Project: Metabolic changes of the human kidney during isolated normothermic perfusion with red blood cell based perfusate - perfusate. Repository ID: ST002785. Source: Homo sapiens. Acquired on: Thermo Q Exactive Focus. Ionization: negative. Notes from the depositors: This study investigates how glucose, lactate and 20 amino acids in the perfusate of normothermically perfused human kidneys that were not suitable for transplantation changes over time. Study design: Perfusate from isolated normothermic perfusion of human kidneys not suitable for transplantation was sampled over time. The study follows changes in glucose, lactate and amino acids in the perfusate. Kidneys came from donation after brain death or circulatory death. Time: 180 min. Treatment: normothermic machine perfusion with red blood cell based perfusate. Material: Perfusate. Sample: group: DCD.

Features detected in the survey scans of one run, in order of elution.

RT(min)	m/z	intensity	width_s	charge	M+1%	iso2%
0.97	178.963	3.7e4	60	-	-	-
0.97	190.859	3.6e4	54	-	-	-
0.98	217.878	3.5e4	52	-	-	-
1.03	433.141	4.0e4	4	-	-	-
1.07	125.900	3.2e4	9	-	-	-
1.07	194.940	3.0e4	63	-	-	-
1.09	321.210	3.7e4	3	-	-	-
1.10	293.179	2.5e5	4	1	15	-
1.10	204.981	6.2e4	4	-	-	-
1.10	279.163	4.3e4	4	-	-	-
1.10	315.974	3.6e4	3	-	-	-
1.10	151.040	2.8e5	4	1	7	-
1.12	213.023	1.7e5	3	-	-	-
1.12	96.986	7.6e4	7	-	-	-
1.12	210.088	1.6e5	71	-	-	-
1.12	309.174	9.6e4	4	-	-	-
1.13	188.986	1.3e5	4	-	-	-
1.13	201.022	9.3e4	4	-	-	-
1.13	206.929	6.0e4	4	-	-	-
1.13	353.200	5.5e4	4	-	-	-
1.13	208.926	4.3e4	3	-	-	-
1.14	183.005	4.5e4	4	-	-	-
1.14	125.900	3.1e4	5	-	-	-
1.16	271.985	5.3e4	4	-	-	-
1.16	156.912	3.5e4	42	-	-	-
1.16	411.094	3.0e4	3	-	-	-
1.16	182.009	2.9e4	6	-	-	-
1.17	172.991	1.5e5	3	-	-	-
1.18	367.158	3.5e4	3	-	-	-
1.18	250.145	6.3e4	45	-	-	-
1.19	369.174	3.3e4	7	-	-	-
1.20	179.918	8.2e4	4	-	-	-
1.20	96.986	7.3e4	2	-	-	-
1.21	157.872	1.5e5	5	-	-	-
1.21	178.880	6.9e4	3	-	-	-
1.21	146.908	5.6e4	4	-	-	-
1.21	180.879	3.1e4	3	-	-	-
1.22	181.917	3.3e4	4	-	-	-
1.23	696.314	7.4e4	18	1	32	-
1.24	130.957	3.8e4	68	-	-	-
1.25	695.310	2.1e5	18	-	-	-
1.25	214.047	3.7e4	60	-	-	-
1.25	238.077	2.0e5	5	2	28	-
1.25	431.087	1.6e5	16	-	-	-
1.25	355.195	3.1e4	3	-	-	-
1.26	91.022	7.9e4	3	-	-	-
1.26	415.146	3.0e4	12	-	-	-
1.27	126.905	8.8e4	22	-	-	-
1.27	341.179	7.9e4	4	1	26	-
1.27	388.155	4.8e4	5	-	-	-
1.29	177.128	5.9e4	7	-	-	-
1.29	129.019	3.5e4	63	-	-	-
1.29	213.075	2.9e4	8	-	-	-
1.29	242.176	5.6e4	15	-	-	-
1.29	137.035	3.4e4	69	-	-	-
1.30	257.939	7.5e4	70	-	-	-
1.30	214.082	2.9e4	12	-	-	-
1.31	91.022	1.7e5	5	-	-	-
1.31	167.837	1.0e5	65	-	-	-
1.31	194.082	9.1e4	5	-	-	-
1.31	327.163	8.9e4	4	-	-	-
1.31	367.212	8.1e4	5	-	-	-
1.31	189.861	4.7e4	16	-	-	-
1.31	452.072	3.7e4	4	-	-	-
1.31	373.099	3.5e4	5	-	-	-
1.31	259.936	2.9e4	63	-	-	-
1.31	359.047	1.2e5	4	1	19	-
1.31	265.181	3.5e4	14	-	-	-
1.31	253.076	3.2e4	13	-	-	-
1.31	254.961	3.1e4	30	-	-	-
1.32	259.028	2.4e5	13	-	-	-
1.32	163.113	1.4e5	3	-	-	-
1.32	390.077	3.1e4	5	-	-	-
1.33	299.081	1.5e5	5	-	-	-
1.33	205.087	1.3e5	3	-	-	-
1.33	191.858	3.4e4	17	-	-	-
1.34	389.290	6.5e4	11	-	-	-
1.34	313.147	3.0e4	2	-	-	-
1.35	232.000	2.0e5	14	-	-	-
1.35	141.011	1.8e5	11	1	9	36
1.35	176.983	1.3e5	87	-	-	-
1.35	232.993	1.1e5	14	-	-	-
1.35	259.054	3.2e4	5	-	-	-
1.35	212.002	8.6e4	3	-	-	-
1.35	213.023	7.7e4	12	-	-	-
1.35	179.071	4.3e4	6	-	-	-
1.35	378.053	3.1e4	3	-	-	-
1.37	240.132	3.0e4	3	-	-	-
1.38	153.103	1.8e5	10	-	-	-
1.38	213.124	1.0e5	5	-	-	-
1.39	158.061	7.2e4	9	-	-	-
1.40	225.069	1.4e5	8	2	26	-
1.40	250.054	2.2e5	3	1	13	-
1.42	331.264	1.3e5	7	-	-	-
1.42	91.022	1.2e5	4	-	-	-
1.42	189.003	9.2e4	13	-	-	-
1.42	188.010	1.6e5	13	-	-	-
1.42	329.248	1.5e5	6	-	-	-
1.42	226.061	1.4e5	7	-	-	-
1.42	227.059	1.3e5	7	-	-	-
1.43	119.061	7.7e4	72	-	-	-
1.44	150.002	4.4e4	8	-	-	-
1.44	357.068	3.5e4	14	-	-	-
1.44	399.220	3.3e4	2	-	-	-
1.44	211.097	2.9e4	5	-	-	-
1.45	242.038	8.2e4	6	-	-	-
1.45	110.044	3.6e4	5	-	-	-
1.46	91.022	1.6e5	5	-	-	-
1.46	119.947	8.5e4	19	-	-	-
1.46	171.831	6.7e4	65	-	-	-
1.46	116.010	6.6e4	71	-	-	-
1.46	206.163	6.6e4	14	-	-	-
1.46	201.022	6.0e4	12	-	-	-
1.46	161.072	4.5e4	37	-	-	-
1.46	353.342	3.6e4	7	-	-	-
1.46	240.132	3.4e4	3	-	-	-
1.46	376.074	3.4e4	3	-	-	-
1.46	152.939	3.2e4	62	-	-	-
1.46	221.104	2.2e5	72	-	-	-
1.46	316.075	8.7e4	7	-	-	-
1.46	432.088	5.3e4	9	-	-	-
1.46	359.083	4.2e4	5	-	-	-
1.46	140.009	4.2e4	4	-	-	-
1.46	308.176	3.4e4	2	-	-	-
1.46	165.837	3.3e4	5	-	-	-
1.47	233.155	1.8e5	32	-	-	-
1.47	172.991	9.8e4	12	-	-	-
1.47	96.986	9.0e4	23	-	-	-
1.47	337.311	8.5e4	5	-	-	-
1.47	211.046	8.1e4	7	-	-	-
1.47	208.106	7.7e4	5	-	-	-
1.47	330.919	4.7e4	22	-	-	-
1.47	325.238	4.5e4	3	-	-	-
1.47	381.373	4.5e4	9	-	-	-
1.47	341.250	3.2e4	2	-	-	-
1.48	225.025	2.7e5	6	-	-	-
1.48	301.217	2.4e5	4	1	21	-
1.48	311.295	2.3e5	4	1	23	-
1.48	307.264	2.3e5	5	1	23	-
1.48	318.228	2.3e5	3	-	-	-
1.48	267.233	2.1e5	4	-	-	-
1.48	286.202	2.1e5	4	-	-	-
1.48	246.075	1.5e5	3	-	-	-
1.48	329.269	1.4e5	5	-	-	-
1.48	445.085	1.4e5	17	1	43	24
1.48	359.047	1.4e5	4	-	-	-
1.48	212.002	1.4e5	4	-	-	-
1.48	169.834	1.1e5	66	-	-	-
1.48	365.267	1.1e5	4	-	-	-
1.48	146.025	1.0e5	45	-	-	-
1.48	188.986	9.9e4	20	-	-	-
1.48	295.264	9.6e4	5	-	-	-
1.48	411.384	8.7e4	4	-	-	-
1.48	375.221	8.5e4	3	-	-	-
1.48	565.520	8.4e4	2	-	-	-
1.48	521.083	8.0e4	4	-	-	-
1.48	242.055	7.8e4	6	-	-	-
1.48	205.087	7.6e4	6	-	-	-
1.48	319.152	7.4e4	17	-	-	-
1.48	178.880	7.2e4	12	-	-	-
1.48	169.050	6.6e4	5	-	-	-
1.48	207.139	6.1e4	16	-	-	-
1.48	431.033	6.0e4	4	-	-	-
1.48	365.342	5.9e4	6	-	-	-
1.48	447.297	5.8e4	3	-	-	-
1.48	357.937	5.7e4	66	-	-	-
1.48	180.078	5.7e4	71	-	-	-
1.48	383.189	5.6e4	3	-	-	-
1.48	232.059	5.5e4	3	-	-	-
1.48	439.379	5.4e4	4	-	-	-
1.48	391.073	5.2e4	4	-	-	-
1.48	204.981	5.1e4	18	-	-	-
1.48	417.322	4.7e4	5	-	-	-
1.48	270.088	4.6e4	19	-	-	-
1.48	433.066	4.4e4	3	-	-	-
1.48	381.173	4.3e4	3	-	-	-
1.48	389.094	4.3e4	2	-	-	-
1.48	353.013	4.2e4	2	-	-	-
1.48	445.200	4.0e4	6	-	-	-
1.48	524.112	3.9e4	4	-	-	-
1.48	180.878	3.8e4	5	-	-	-
1.48	330.252	3.8e4	5	-	-	-
1.48	367.246	3.8e4	2	-	-	-
1.48	433.103	3.6e4	3	-	-	-
1.48	315.058	2.6e5	5	1	17	63
1.48	341.269	1.7e5	4	1	34	83
1.48	380.032	1.5e5	3	-	-	-
1.48	389.076	1.4e5	5	-	-	-
1.48	216.880	1.3e5	40	-	-	-
1.48	539.504	1.1e5	2	-	-	-
1.48	301.060	1.1e5	5	-	-	-
1.48	363.251	1.0e5	4	-	-	-
1.48	537.489	9.2e4	2	-	-	-
1.48	449.312	7.9e4	2	-	-	-
1.48	397.368	7.8e4	4	-	-	-
1.48	181.036	7.2e4	5	-	-	-
1.48	563.504	7.1e4	2	-	-	-
1.48	355.158	7.0e4	2	-	-	-
1.48	367.358	6.4e4	4	-	-	-
1.48	243.036	6.3e4	9	-	-	-
1.48	454.052	6.2e4	5	-	-	-
1.48	507.031	5.8e4	3	-	-	-
1.48	567.535	5.8e4	2	-	-	-
1.48	226.066	5.6e4	6	-	-	-
1.48	267.054	5.4e4	15	-	-	-
1.48	150.009	5.1e4	5	-	-	-
1.48	317.036	4.8e4	3	-	-	-
1.49	245.895	2.2e5	2	-	-	-
1.49	511.474	1.1e5	2	-	-	-
1.49	357.013	1.0e5	4	-	-	-
1.49	433.012	9.1e4	3	-	-	-
1.49	218.876	6.9e4	2	-	-	-
1.49	131.061	6.4e4	3	-	-	-
1.49	173.072	6.1e4	44	-	-	-
1.49	289.165	5.7e4	5	-	-	-
1.49	303.145	5.5e4	5	-	-	-
1.49	301.006	2.5e5	3	-	-	-
1.49	301.238	2.3e5	3	-	-	-
1.49	298.046	2.0e5	6	-	-	-
1.49	301.023	1.9e5	4	-	-	-
1.49	420.419	1.7e5	2	-	-	-
1.49	226.007	1.7e5	3	-	-	-
1.49	337.236	1.6e5	3	-	-	-
1.49	375.024	1.5e5	3	1	29	-
1.49	349.352	1.5e5	2	-	-	-
1.49	536.626	1.3e5	2	-	-	-
1.49	538.643	1.3e5	2	-	-	-
1.49	226.181	1.2e5	5	-	-	-
1.49	377.003	9.6e4	3	-	-	-
1.49	249.186	9.0e4	2	-	-	-
1.49	315.382	8.4e4	1	-	-	-
1.49	358.992	8.2e4	2	-	-	-
1.49	270.400	5.9e4	2	-	-	-
1.49	155.071	5.8e4	6	-	-	-
1.49	449.043	5.5e4	4	-	-	-
1.49	137.024	4.0e4	14	-	-	-
1.50	213.186	2.6e5	2	-	-	-
1.50	271.228	2.4e5	2	-	-	-
1.50	299.259	2.3e5	2	-	-	-
1.50	508.743	2.3e5	1	-	-	-
1.50	327.253	2.1e5	4	1	21	-
1.50	356.171	2.0e5	2	-	-	-
1.50	143.071	1.9e5	3	-	-	-
1.50	309.172	1.6e5	6	-	-	-
1.50	299.370	1.5e5	2	-	-	-
1.50	248.080	1.4e5	2	-	-	-
1.50	222.315	1.4e5	2	-	-	-
1.50	302.985	1.2e5	2	-	-	-
1.50	591.462	1.2e5	2	-	-	-
1.50	138.019	1.2e5	16	-	-	-
1.50	387.097	1.2e5	5	-	-	-
1.50	447.134	1.2e5	2	-	-	-
1.50	167.107	1.1e5	2	-	-	-
1.50	312.379	1.1e5	2	-	-	-
1.50	575.468	1.1e5	2	-	-	-
1.50	182.046	1.1e5	3	-	-	-
1.50	244.137	1.0e5	2	-	-	-
1.50	295.227	9.4e4	1	-	-	-
1.50	437.327	9.3e4	2	-	-	-
1.50	335.367	8.1e4	2	-	-	-
1.50	211.134	7.8e4	14	-	-	-
1.50	187.097	7.6e4	4	-	-	-
1.50	573.452	7.5e4	2	-	-	-
1.50	249.151	7.2e4	2	-	-	-
1.50	257.176	6.4e4	2	-	-	-
1.50	185.082	6.1e4	11	-	-	-
1.50	221.154	5.1e4	2	-	-	-
1.50	211.098	4.9e4	4	-	-	-
1.50	213.113	4.8e4	5	-	-	-
1.50	185.996	4.8e4	15	-	-	-
1.50	317.000	4.4e4	2	-	-	-
1.50	117.919	4.2e4	7	-	-	-
1.50	445.332	2.7e5	2	1	31	-
1.50	539.432	2.6e5	2	1	40	-
1.50	238.343	2.4e5	2	-	-	-
1.50	187.134	2.4e5	3	-	-	-
1.50	269.212	2.1e5	2	-	-	-
1.50	537.416	2.0e5	2	-	-	-
1.50	447.348	1.9e5	2	1	32	-
1.50	169.087	1.8e5	5	-	-	-
1.50	453.176	1.7e5	2	1	38	-
1.50	465.359	1.7e5	2	-	-	-
1.50	449.364	1.4e5	2	-	-	-
1.50	495.406	1.4e5	2	-	-	-
1.50	288.075	1.4e5	8	-	-	-
1.50	463.343	1.3e5	2	-	-	-
1.50	185.118	1.3e5	4	-	-	-
1.50	519.406	1.2e5	2	-	-	-
1.50	213.150	1.2e5	2	-	-	-
1.50	169.123	1.1e5	3	-	-	-
1.50	313.238	1.1e5	2	-	-	-
1.50	493.389	1.1e5	2	-	-	-
1.50	425.364	1.1e5	2	-	-	-
1.50	332.084	1.0e5	22	-	-	-
1.50	255.630	1.0e5	2	-	-	-
1.50	517.390	9.8e4	2	-	-	-
1.50	256.192	9.6e4	2	-	-	-
1.50	183.139	9.5e4	2	-	-	-
1.50	370.060	8.9e4	15	-	-	-
1.50	429.301	8.8e4	2	-	-	-
1.50	145.051	8.1e4	2	-	-	-
1.50	511.400	8.1e4	2	-	-	-
1.50	577.484	8.0e4	2	-	-	-
1.50	483.368	7.9e4	1	-	-	-
1.50	439.343	7.8e4	2	-	-	-
1.50	254.622	7.8e4	2	-	-	-
1.50	201.150	7.4e4	2	-	-	-
1.50	521.422	7.3e4	2	-	-	-
1.50	215.165	7.0e4	2	-	-	-
1.50	391.285	6.9e4	1	-	-	-
1.50	567.463	6.9e4	1	-	-	-
1.50	223.097	6.9e4	2	-	-	-
1.50	173.118	6.9e4	4	-	-	-
1.50	250.343	6.9e4	1	-	-	-
1.50	343.212	6.6e4	2	-	-	-
1.50	370.169	6.2e4	2	-	-	-
1.50	489.358	5.9e4	1	-	-	-
1.50	229.145	5.7e4	2	-	-	-
1.50	473.364	5.7e4	2	-	-	-
1.50	658.488	5.6e4	1	-	-	-
1.50	195.139	5.6e4	3	-	-	-
1.50	435.348	5.6e4	3	-	-	-
1.50	118.005	5.4e4	50	-	-	-
1.50	197.155	5.3e4	2	-	-	-
1.50	364.056	5.3e4	18	-	-	-
1.50	205.123	4.9e4	2	-	-	-
1.50	201.113	4.5e4	2	-	-	-
1.50	285.028	4.4e4	7	-	-	-
1.50	217.145	4.3e4	4	-	-	-
1.50	122.033	4.2e4	10	-	-	-
1.50	145.087	3.9e4	6	-	-	-
1.51	183.015	8.9e4	9	-	-	-
1.51	96.976	6.9e4	10	-	-	-
1.51	221.082	6.7e4	2	-	-	-
1.51	183.103	6.5e4	4	-	-	-
1.51	348.104	5.5e4	16	-	-	-
1.51	315.182	5.4e4	2	-	-	-
1.51	389.137	5.0e4	3	-	-	-
1.51	325.201	5.0e4	3	-	-	-
1.51	172.098	4.3e4	11	-	-	-
1.51	116.072	4.0e4	33	-	-	-
1.52	167.020	2.4e5	5	-	-	-
1.52	75.009	9.9e4	6	-	-	-
1.52	308.060	8.2e4	14	-	-	-
1.52	555.154	5.9e4	12	-	-	-
1.52	147.066	5.6e4	16	-	-	-
1.52	99.006	1.5e5	17	-	-	-
1.52	123.022	3.7e4	15	-	-	-
1.53	150.056	1.1e5	17	-	-	-
1.53	98.972	4.9e4	8	-	-	-
1.53	148.906	4.8e4	15	-	-	-
1.53	127.897	3.3e4	17	-	-	-
1.53	125.061	3.3e4	5	-	-	-
1.53	234.976	2.5e5	18	-	-	-
1.53	235.974	9.1e4	15	-	-	-
1.53	123.012	4.3e4	15	-	-	-
1.53	167.983	3.1e4	12	-	-	-
1.54	115.004	1.3e5	5	-	-	-
1.55	146.908	1.0e5	11	-	-	-
1.55	236.971	9.7e4	19	-	-	-
1.55	179.918	7.6e4	21	-	-	-
1.55	306.014	4.0e4	15	-	-	-
1.55	83.025	4.8e4	13	-	-	-
1.55	114.020	3.5e4	16	-	-	-
1.56	368.081	1.3e5	16	-	-	-
1.56	117.019	4.8e4	16	-	-	-
1.56	111.000	3.1e4	24	-	-	-
1.57	123.902	2.2e5	18	-	-	-
1.57	186.077	7.0e4	45	-	-	-
1.57	304.078	6.1e4	14	-	-	-
1.57	173.009	5.8e4	12	-	-	-
1.57	147.946	5.7e4	12	-	-	-
1.57	221.067	4.5e4	3	-	-	-
1.57	214.022	4.3e4	28	-	-	-
1.57	142.996	3.2e4	14	-	-	-
1.57	125.900	8.8e4	9	-	-	-
1.57	123.027	4.5e4	13	-	-	-
1.57	214.047	4.3e4	16	-	-	-
1.57	145.098	3.5e4	12	-	-	-
1.58	159.869	7.9e4	17	-	-	-
1.58	235.953	4.7e4	13	-	-	-
1.58	156.999	4.3e4	5	-	-	-
1.58	154.947	3.4e4	17	-	-	-
1.59	147.005	4.6e4	19	-	-	-
1.59	169.025	3.9e4	15	-	-	-
1.59	88.040	3.4e4	21	-	-	-
1.59	124.040	3.1e4	16	-	-	-
1.60	115.004	1.6e5	17	-	-	-
1.60	156.912	3.4e4	17	-	-	-
1.60	199.824	3.2e4	12	-	-	-
1.60	149.945	3.0e4	11	-	-	-
1.60	428.103	7.1e4	17	-	-	-
1.60	232.979	3.9e4	19	-	-	-
1.60	119.069	3.6e4	16	-	-	-
1.60	181.917	3.4e4	10	-	-	-
1.62	113.097	1.2e5	6	-	-	-
1.62	172.040	7.9e4	20	-	-	-
1.62	123.989	6.5e4	19	-	-	-
1.62	201.822	4.5e4	13	-	-	-
1.62	243.135	2.9e4	20	-	-	-
